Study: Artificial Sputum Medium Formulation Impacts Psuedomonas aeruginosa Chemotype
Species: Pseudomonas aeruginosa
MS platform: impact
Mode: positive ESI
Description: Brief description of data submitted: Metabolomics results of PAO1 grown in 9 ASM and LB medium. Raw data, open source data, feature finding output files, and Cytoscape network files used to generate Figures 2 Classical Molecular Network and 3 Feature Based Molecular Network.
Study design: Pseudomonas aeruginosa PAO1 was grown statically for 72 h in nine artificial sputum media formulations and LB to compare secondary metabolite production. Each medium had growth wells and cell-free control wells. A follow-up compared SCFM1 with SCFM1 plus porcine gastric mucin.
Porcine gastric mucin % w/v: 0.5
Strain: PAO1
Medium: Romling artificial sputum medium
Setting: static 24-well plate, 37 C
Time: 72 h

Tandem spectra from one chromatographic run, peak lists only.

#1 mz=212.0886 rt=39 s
#m/z	rel_int [%]
168.068	100.00
196.064	69.57
183.092	46.03
212.089	12.98
169.074	11.24
148.971	9.88
197.066	9.88
103.059	8.23
184.097	8.04
153.994	7.17
142.956	6.30
131.064	5.33
112.952	5.23
116.070	5.04
99.007	4.94
142.047	4.65
90.905	4.55
110.099	4.46
121.088	4.26
135.068	4.26
114.045	4.16
110.073	4.07
145.969	4.07
157.008	4.07
182.083	4.07
91.056	3.97
140.961	3.78
181.077	3.68

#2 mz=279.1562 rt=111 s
#m/z	rel_int [%]
98.975	100.00
124.086	34.52
186.033	27.44
158.996	24.84
108.045	18.08
92.050	15.88
156.010	15.15
175.120	11.65
213.111	10.42
204.044	8.47
116.076	7.17
70.067	7.00
127.086	6.35
125.091	6.03
177.005	5.94
158.094	5.54
166.000	5.54
83.063	5.29
255.105	5.21
88.023	4.80
139.951	4.64
88.041	4.56
112.087	4.56
128.050	4.56
148.118	4.56
155.991	4.56
160.002	4.56
255.138	4.32
95.062	4.15
191.036	4.15
97.077	4.07
109.045	4.07
136.076	4.07
238.082	3.99
132.063	3.74
224.100	3.74

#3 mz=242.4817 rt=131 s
#m/z	rel_int [%]
98.976	100.00
70.066	21.63
116.985	11.75
140.001	8.91
124.068	6.71
99.982	6.39
116.073	5.94
86.098	5.87
223.083	5.29
126.056	4.78
126.987	4.78
101.008	4.32
213.092	4.26
197.012	4.13
71.955	4.07
145.049	4.00
212.106	3.87
195.110	3.74
123.064	3.62
160.028	3.55
153.056	3.42
219.122	3.42
99.016	3.23
110.074	3.23
144.033	3.23
212.136	3.16
124.017	3.10
161.027	3.03
84.081	2.97
135.103	2.97
156.159	2.97
160.000	2.97
191.132	2.97
227.079	2.97
148.110	2.91
209.126	2.91

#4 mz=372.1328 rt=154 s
#m/z	rel_int [%]
211.087	100.00
210.079	74.12
372.132	69.24
212.091	14.97
296.092	13.29
182.083	12.36
129.100	7.67
159.092	6.99
123.053	6.83
197.069	5.94
272.944	5.94
188.072	5.37
310.108	5.27
282.079	5.16
132.081	4.64
209.072	4.53
252.089	4.22
196.061	4.17
213.086	4.17
142.066	4.07
120.082	3.86
228.159	3.86
70.065	3.70
358.106	3.70
342.138	3.55
310.160	3.49
357.112	3.44
215.084	3.28
240.100	3.13
170.060	3.02
150.060	2.97
182.062	2.97
86.060	2.92
165.092	2.92
190.078	2.82
259.104	2.82

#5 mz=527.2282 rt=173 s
#m/z	rel_int [%]
481.186	100.00
325.118	68.26
482.190	41.63
408.136	28.56
326.124	22.36
238.087	10.41
310.108	10.21
409.139	9.70
483.192	8.31
525.292	6.30
199.104	5.70
525.264	5.50
223.088	4.80
392.141	4.75
86.097	4.55
420.137	4.35
187.104	3.70
229.154	3.65
186.090	3.60
263.082	3.55
380.145	3.50
438.192	3.50
497.149	3.50
364.133	3.40
421.139	3.40
527.224	3.30
331.129	3.20
344.139	3.15
365.223	3.15
244.128	3.10
340.146	3.10
479.222	2.95
342.063	2.90
480.235	2.85
339.105	2.75
245.112	2.70

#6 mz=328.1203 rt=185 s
#m/z	rel_int [%]
296.091	100.00
209.070	20.53
297.094	19.91
198.090	14.12
310.117	11.47
268.062	9.71
236.071	9.03
210.073	6.62
298.099	4.48
159.054	4.28
264.113	3.86
140.072	3.83
187.051	3.76
145.077	3.34
215.081	3.18
268.099	2.95
282.124	2.95
181.075	2.83
269.063	2.72
214.083	2.53
266.128	2.49
311.119	2.46
197.131	2.35
88.040	2.32
237.073	2.25
195.079	2.11

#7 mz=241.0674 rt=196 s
#m/z	rel_int [%]
98.976	100.00
116.987	12.10
158.996	11.45
140.003	8.27
223.086	7.40
198.063	6.09
100.973	5.31
192.070	4.66
221.072	3.96
160.991	3.92
232.105	3.44
112.959	3.35
238.091	2.92
171.097	2.87
236.022	2.79
167.064	2.44
200.982	2.35
228.089	2.18
214.078	2.13
214.110	2.13
137.131	2.09
145.055	2.00
204.043	2.00
221.112	2.00

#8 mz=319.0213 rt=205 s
#m/z	rel_int [%]
319.019	100.00
144.080	43.92
98.975	14.43
116.072	12.70
235.013	12.59
236.135	12.59
232.118	12.28
136.061	12.18
256.962	11.77
180.078	10.34
198.149	10.03
70.066	9.93
202.031	9.72
182.085	9.01
275.048	8.60
297.055	8.39
180.140	7.88
178.999	7.78
182.062	7.78
183.059	7.78
217.994	7.68
274.042	7.57
227.116	7.47
86.101	7.17
124.083	6.86
234.958	6.45
145.087	6.35
211.088	6.14
306.037	6.04
146.066	5.73
169.067	5.73
215.137	5.53
222.127	5.53
257.108	5.53
265.114	5.53
84.043	5.43

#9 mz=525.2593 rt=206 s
#m/z	rel_int [%]
479.219	100.00
310.108	88.13
525.258	43.51
480.227	29.13
186.091	21.90
481.221	11.82
212.071	10.14
282.073	6.92
311.108	6.86
523.255	5.13
238.088	4.83
375.117	4.59
245.130	4.53
480.278	4.53
394.183	4.18
227.062	3.94
374.123	3.82
523.300	3.76
101.071	3.52
312.113	3.46
344.688	3.46
343.182	3.28
229.117	3.22
198.092	3.16
169.028	3.10
213.077	3.10
315.190	3.10
321.109	3.10
496.265	3.10
256.949	3.04
123.081	2.98
212.102	2.98
201.141	2.92
298.067	2.92
374.865	2.92
210.110	2.80

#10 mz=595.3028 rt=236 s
#m/z	rel_int [%]
310.106	100.00
595.301	55.22
549.262	51.17
551.231	40.58
505.272	19.91
550.265	19.48
466.228	16.06
552.231	15.88
311.112	14.09
395.159	13.83
312.125	10.17
351.173	9.49
551.309	9.12
506.274	8.75
553.200	8.75
467.228	8.69
552.315	7.38
420.181	7.26
186.090	6.70
184.076	6.20
238.085	5.46
349.157	5.21
198.092	5.15
210.081	4.78
507.327	4.59
487.654	4.28
408.134	4.16
236.203	3.97
553.240	3.97
553.314	3.91
461.283	3.85
396.162	3.78
409.146	3.72
452.212	3.66
282.082	3.35
422.133	3.29

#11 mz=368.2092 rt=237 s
#m/z	rel_int [%]
210.079	100.00
368.210	88.92
211.085	26.49
282.101	23.93
182.084	23.52
297.125	23.07
350.200	19.60
353.186	13.18
209.075	11.88
279.115	10.00
335.181	9.09
197.070	8.81
236.093	8.81
251.115	7.28
351.203	6.76
139.111	4.94
148.126	4.89
283.106	4.89
136.063	4.49
95.087	4.32
213.096	4.32
146.060	4.21
157.079	4.03
195.093	3.92
124.044	3.35
197.107	3.30
212.094	3.30
91.053	3.18
223.082	3.18
335.699	3.18
351.174	3.12
103.060	3.07
235.188	3.07
117.095	2.95
218.152	2.95
212.047	2.90

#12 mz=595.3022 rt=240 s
#m/z	rel_int [%]
549.263	100.00
310.108	87.45
595.303	70.61
550.264	42.53
551.232	36.99
466.222	36.62
505.270	28.42
395.160	26.32
311.113	19.13
506.274	11.84
531.258	9.29
186.091	9.20
420.179	8.92
549.211	8.83
210.083	8.20
467.222	8.11
553.198	8.11
550.227	7.83
408.131	7.38
551.322	7.38
420.136	6.83
547.204	6.83
552.232	6.74
238.086	6.38
396.167	6.19
312.121	6.01
488.158	6.01
503.214	6.01
518.133	5.28
309.124	5.19
352.980	5.10
552.317	5.10
233.129	5.01
305.075	4.92
349.163	4.92
412.089	4.83

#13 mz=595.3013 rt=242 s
#m/z	rel_int [%]
310.107	100.00
595.302	63.77
549.261	56.20
551.232	42.38
550.266	35.62
311.112	25.17
395.163	18.31
466.219	17.52
531.250	16.61
505.268	15.42
351.169	11.44
506.275	10.15
186.088	8.56
394.204	7.96
489.259	7.86
184.075	7.56
552.319	7.56
366.099	7.46
552.233	7.26
418.164	6.87
210.078	6.67
420.132	6.67
146.035	6.57
294.074	6.47
136.091	6.37
367.091	6.37
551.317	6.37
276.065	6.07
467.230	5.97
238.084	5.87
320.109	5.67
507.333	5.67
475.259	5.47
496.966	5.47
447.054	5.37
186.112	5.27

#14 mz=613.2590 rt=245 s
#m/z	rel_int [%]
567.217	100.00
613.259	63.57
310.108	33.52
568.220	29.47
475.219	14.70
523.226	14.58
311.112	14.03
524.237	12.61
400.229	12.05
466.220	10.46
420.184	8.61
569.219	8.24
421.187	6.52
283.080	6.34
570.224	6.21
406.052	5.66
611.326	5.11
266.086	4.86
528.288	4.74
210.082	4.43
211.085	4.43
352.115	4.43
282.073	4.37
352.200	4.31
447.234	4.24
197.071	4.06
549.208	3.88
70.066	3.51
350.147	3.26
368.111	3.26
568.271	3.26
140.076	3.20
305.143	3.20
82.071	3.07
549.261	3.07
125.089	3.01

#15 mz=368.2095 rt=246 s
#m/z	rel_int [%]
210.078	100.00
368.210	63.28
282.098	45.09
211.082	36.43
350.197	26.05
182.083	20.56
236.095	20.40
353.186	18.41
297.123	17.77
279.111	16.89
351.201	12.59
197.070	11.16
212.089	10.36
123.080	10.28
137.070	9.16
233.107	8.61
223.081	7.81
209.072	7.25
310.129	7.25
98.979	7.09
213.158	5.02
157.074	4.38
70.065	4.30
174.094	4.14
248.039	4.14
86.060	4.06
198.114	3.98
210.943	3.98
124.093	3.90
175.086	3.90
111.092	3.82
218.103	3.82
252.192	3.82
288.989	3.82
301.166	3.82
207.959	3.67

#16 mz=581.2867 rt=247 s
#m/z	rel_int [%]
535.244	100.00
581.283	56.10
310.108	52.64
536.247	34.89
420.180	25.68
491.253	22.11
537.247	13.67
311.114	8.62
525.896	8.12
352.113	7.41
282.076	7.22
492.260	6.58
419.187	6.13
312.110	4.92
238.088	4.79
435.195	4.54
296.091	4.41
551.270	4.35
517.229	4.15
79.053	4.03
148.061	4.03
273.099	4.03
266.081	3.90
116.075	3.83
560.322	3.77
567.736	3.77
102.057	3.70
210.075	3.70
133.090	3.58
233.059	3.52
368.111	3.52
136.076	3.45
526.887	3.39
268.088	3.32
159.062	3.26
376.154	3.26

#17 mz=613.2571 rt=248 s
#m/z	rel_int [%]
567.216	100.00
613.257	64.75
568.219	47.24
310.108	41.70
420.186	13.72
569.224	12.45
523.227	12.32
311.112	11.19
421.190	9.80
352.116	7.30
212.071	6.08
475.226	5.70
466.231	5.28
611.323	5.23
186.093	4.64
524.223	4.47
418.167	4.05
118.088	4.01
476.221	3.84
282.079	3.76
447.230	3.55
451.235	3.50
527.299	3.50
525.235	3.34
376.191	3.21
266.077	3.08
353.117	3.08
238.087	3.00
521.220	2.95
549.207	2.95
298.069	2.79
197.069	2.70
392.185	2.62
477.228	2.53
296.097	2.45
162.070	2.28

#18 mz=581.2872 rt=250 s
#m/z	rel_int [%]
535.243	100.00
536.248	26.34
310.108	25.02
581.285	23.32
491.252	16.96
537.254	7.29
197.068	4.34
492.256	3.89
407.175	3.41
282.074	3.34
420.178	3.34
463.262	3.27
238.082	3.13
122.985	2.85
210.077	2.81
311.108	2.81
146.100	2.78
549.256	2.75
525.901	2.57
544.924	2.47
418.171	2.43
199.089	2.40
312.111	2.40
464.255	2.40
211.084	2.33
579.270	2.33
493.309	2.29
353.196	2.26
398.024	2.22
466.228	2.22
579.319	2.22
371.162	2.08

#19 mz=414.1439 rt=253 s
#m/z	rel_int [%]
383.125	100.00
368.103	42.24
350.092	36.50
384.128	25.98
369.104	16.11
210.078	7.69
366.123	7.55
351.099	7.18
365.114	4.82
336.113	4.31
337.117	4.03
382.116	3.66
223.090	3.52
354.120	3.34
211.086	3.29
182.086	3.20
326.132	3.01
249.077	2.96
236.098	2.87
364.679	2.73
259.091	2.59
340.114	2.59
221.070	2.55
254.045	2.55
359.132	2.55
253.191	2.50
315.115	2.50
132.062	2.46
137.135	2.46
165.076	2.46
254.076	2.46
105.073	2.36
131.050	2.27
261.036	2.27
278.089	2.27
302.193	2.27

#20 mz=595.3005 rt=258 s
#m/z	rel_int [%]
549.260	100.00
595.301	88.62
550.263	53.22
310.108	51.37
505.269	27.10
311.112	16.85
225.068	13.13
466.225	9.55
420.179	8.11
506.272	7.48
551.269	7.48
212.070	7.26
532.154	6.54
186.090	5.87
282.076	5.03
312.117	4.64
531.252	4.60
518.142	4.56
369.134	4.10
122.082	4.05
474.147	3.88
207.054	3.84
211.090	3.51
198.089	3.21
564.179	3.21
504.261	3.12
226.065	3.08
160.060	3.04
250.159	2.96
392.198	2.87
550.320	2.87
238.086	2.83
503.253	2.83
266.084	2.75
292.099	2.70
452.194	2.49

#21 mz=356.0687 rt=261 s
#m/z	rel_int [%]
207.054	100.00
219.024	55.62
237.034	32.10
244.038	22.41
208.057	18.05
253.046	18.01
179.063	13.40
263.012	13.21
256.965	12.39
225.067	11.21
281.022	7.25
211.088	5.54
255.043	5.54
238.035	5.30
296.193	5.26
262.046	4.85
220.027	4.07
241.098	3.83
272.939	3.83
198.093	3.38
132.012	3.18
144.132	3.18
198.080	3.18
273.057	3.18
188.076	3.14
242.109	2.98
314.964	2.77
255.090	2.57
184.072	2.44
247.118	2.40
262.106	2.36
98.978	2.28
256.046	2.28
262.019	2.28
283.036	2.28
322.141	2.28

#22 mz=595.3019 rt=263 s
#m/z	rel_int [%]
549.258	100.00
310.107	38.82
595.301	34.62
550.262	31.64
505.270	18.40
420.180	8.78
551.263	8.70
311.112	6.68
506.274	5.91
312.116	4.32
225.068	3.71
212.071	3.18
531.253	3.06
466.224	2.94
207.054	2.68
369.111	2.41
291.089	2.31
393.184	2.29
263.015	2.15
282.078	2.12
421.189	2.05

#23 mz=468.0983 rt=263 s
#m/z	rel_int [%]
247.047	100.00
253.044	15.27
207.055	14.20
244.039	12.13
225.066	10.96
219.022	8.59
237.034	4.90
263.012	3.84
281.023	3.84
248.051	2.99
208.057	2.38
226.069	2.36

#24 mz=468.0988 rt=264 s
#m/z	rel_int [%]
247.047	100.00
253.044	19.38
207.054	16.22
244.039	12.19
225.064	9.34
219.022	7.07
237.033	6.07
248.051	4.19
263.013	3.32
255.042	3.25
208.058	3.21
262.051	2.39
226.070	2.06

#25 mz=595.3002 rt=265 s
#m/z	rel_int [%]
549.260	100.00
550.263	43.36
595.301	36.84
310.108	25.76
505.270	14.98
551.267	13.34
420.185	10.06
311.109	7.96
506.276	6.82
421.187	5.65
466.222	5.21
238.088	4.94
207.057	4.92
211.081	4.46
477.273	3.82
186.093	3.78
225.067	3.73
392.190	3.07
369.106	2.68
292.096	2.53
266.080	2.34
532.250	2.31
422.198	2.29
531.253	2.17
352.196	2.07
212.073	2.02

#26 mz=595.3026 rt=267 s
#m/z	rel_int [%]
549.261	100.00
550.264	38.92
595.302	29.76
310.108	21.62
505.271	16.82
551.265	9.06
420.182	7.57
311.109	7.17
506.275	6.75
421.185	4.86
418.167	3.70
487.261	3.66
531.250	3.60
352.113	3.26
518.134	3.16
282.074	2.91
225.066	2.59
186.091	2.09

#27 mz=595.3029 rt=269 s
#m/z	rel_int [%]
549.259	100.00
550.263	32.57
310.108	22.13
595.303	17.88
505.273	16.77
420.186	6.11
551.266	5.38
311.114	4.41
421.187	3.40
506.276	3.40
352.113	2.96
477.280	2.57
238.085	2.30
487.259	2.24
593.348	2.06
466.217	2.02

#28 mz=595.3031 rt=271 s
#m/z	rel_int [%]
549.259	100.00
550.264	33.84
310.108	27.29
505.269	19.34
595.305	19.04
352.118	8.65
551.266	6.32
420.182	6.29
506.275	6.12
350.095	5.66
282.079	5.20
210.081	4.19
552.265	3.62
211.089	3.16
198.090	3.02
312.123	2.79
266.081	2.67
311.115	2.36
532.148	2.33
212.071	2.30
351.104	2.30
209.088	2.27
161.106	2.07

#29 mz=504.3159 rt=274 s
#m/z	rel_int [%]
504.317	100.00
258.169	92.72
332.206	51.56
184.132	25.95
259.174	22.95
166.121	14.69
240.160	12.39
186.148	11.39
154.122	10.86
168.136	10.56
222.150	8.38
104.073	8.08
138.127	8.08
229.148	7.85
212.092	7.43
502.221	7.37
228.158	7.20
333.213	7.14
242.176	6.84
314.200	5.78
155.107	5.66
145.103	5.61
210.145	5.13
140.113	5.08
211.088	5.01
316.218	4.90
109.114	4.78
125.093	4.43
241.163	4.13
148.065	3.95
148.116	3.66
426.076	3.66
119.085	3.48
210.078	3.36
331.194	3.36
401.162	3.24

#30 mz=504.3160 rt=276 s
#m/z	rel_int [%]
504.317	100.00
258.170	87.70
332.206	47.66
259.175	16.39
240.158	15.12
333.212	14.62
154.124	14.58
172.132	12.67
184.129	12.67
314.194	12.32
229.141	10.55
166.124	9.33
168.136	7.81
260.182	7.66
236.092	6.87
192.136	6.23
222.151	6.23
204.138	5.79
246.165	5.65
211.087	5.20
186.147	5.06
502.255	4.96
161.135	4.86
81.073	4.71
296.182	4.71
276.159	4.61
210.148	4.47
212.090	4.32
375.259	4.07
383.117	4.03
228.160	3.98
95.085	3.83
328.118	3.68
315.197	3.58
502.229	3.44
230.152	3.39

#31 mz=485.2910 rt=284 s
#m/z	rel_int [%]
412.283	100.00
337.254	57.76
227.142	36.62
430.295	34.57
413.280	30.57
209.131	26.29
319.243	21.86
338.256	20.24
185.135	19.79
414.286	18.02
470.295	17.87
159.119	15.66
158.081	15.52
456.250	14.48
241.195	13.15
183.118	12.71
227.180	12.41
211.082	11.67
163.148	11.22
320.245	11.22
105.071	10.93
260.160	10.93
339.257	10.78
318.211	10.49
468.244	9.89
225.176	9.75
187.113	9.60
244.176	9.16
213.166	8.57
231.174	8.57
394.187	8.57
431.304	8.42
238.149	8.27
177.127	8.12
214.122	7.98
309.257	7.98

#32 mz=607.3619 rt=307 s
#m/z	rel_int [%]
607.362	100.00
210.080	13.48
366.130	10.57
592.340	6.20
211.085	5.41
366.267	4.91
322.106	4.44
538.248	3.58
258.171	3.48
157.074	3.41
174.087	2.76
451.200	2.62
482.141	2.62
536.273	2.62
268.155	2.58
323.120	2.58
563.285	2.58
278.136	2.55
258.143	2.51
262.214	2.26
300.119	2.19
254.176	2.15
364.125	2.15
367.270	2.15
310.115	2.08
333.205	2.04
264.090	1.97
329.077	1.97
305.170	1.86
86.097	1.83
380.157	1.79
212.090	1.76
446.135	1.76
132.063	1.72
233.164	1.72
242.151	1.72

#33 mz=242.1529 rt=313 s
#m/z	rel_int [%]
159.067	100.00
242.154	75.88
98.976	67.58
184.076	36.33
172.074	31.86
209.070	22.88
210.078	19.47
185.082	18.09
228.036	9.75
181.076	8.88
173.080	8.34
198.092	7.30
168.078	6.99
160.073	6.49
200.038	6.43
186.090	6.36
140.002	5.31
159.008	4.94
199.100	4.64
116.984	3.87
130.067	3.60
179.062	2.99
142.060	2.93
154.066	2.79
99.982	2.12

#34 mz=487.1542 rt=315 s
#m/z	rel_int [%]
244.169	100.00
209.070	80.08
279.091	51.71
242.153	36.43
245.172	30.98
186.032	24.28
300.110	15.60
156.010	13.76
124.086	10.62
210.073	10.30
240.160	8.59
109.104	6.60
260.165	6.14
246.173	4.85
282.098	4.80
243.155	4.66
262.118	3.97
204.045	3.56
280.090	3.51
281.089	3.51
176.074	3.46
279.264	3.28
383.255	3.28
440.162	3.19
315.204	3.14
301.118	2.95
451.204	2.91
67.054	2.86
184.077	2.68
311.105	2.58
121.101	2.54
175.057	2.54
236.051	2.54
211.074	2.49
86.064	2.45
124.114	2.45

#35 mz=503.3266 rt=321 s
#m/z	rel_int [%]
244.169	100.00
260.164	77.88
245.172	16.74
261.167	13.67
242.153	6.22

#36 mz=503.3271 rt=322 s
#m/z	rel_int [%]
244.169	100.00
260.164	78.91
245.172	15.78
261.167	13.66
242.153	5.73

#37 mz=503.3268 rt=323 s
#m/z	rel_int [%]
244.169	100.00
260.164	80.37
245.172	16.92
261.168	13.06
242.153	5.16

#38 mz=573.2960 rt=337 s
#m/z	rel_int [%]
268.096	100.00
314.139	19.38
269.100	14.97
260.164	12.48
315.141	3.96
261.167	2.32

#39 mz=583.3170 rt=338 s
#m/z	rel_int [%]
270.185	100.00
268.096	20.59
271.188	17.37
314.138	3.87
269.100	3.68
272.164	2.02

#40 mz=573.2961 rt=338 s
#m/z	rel_int [%]
268.096	100.00
314.139	19.67
269.100	15.17
260.164	11.74
315.142	3.84
261.167	2.13
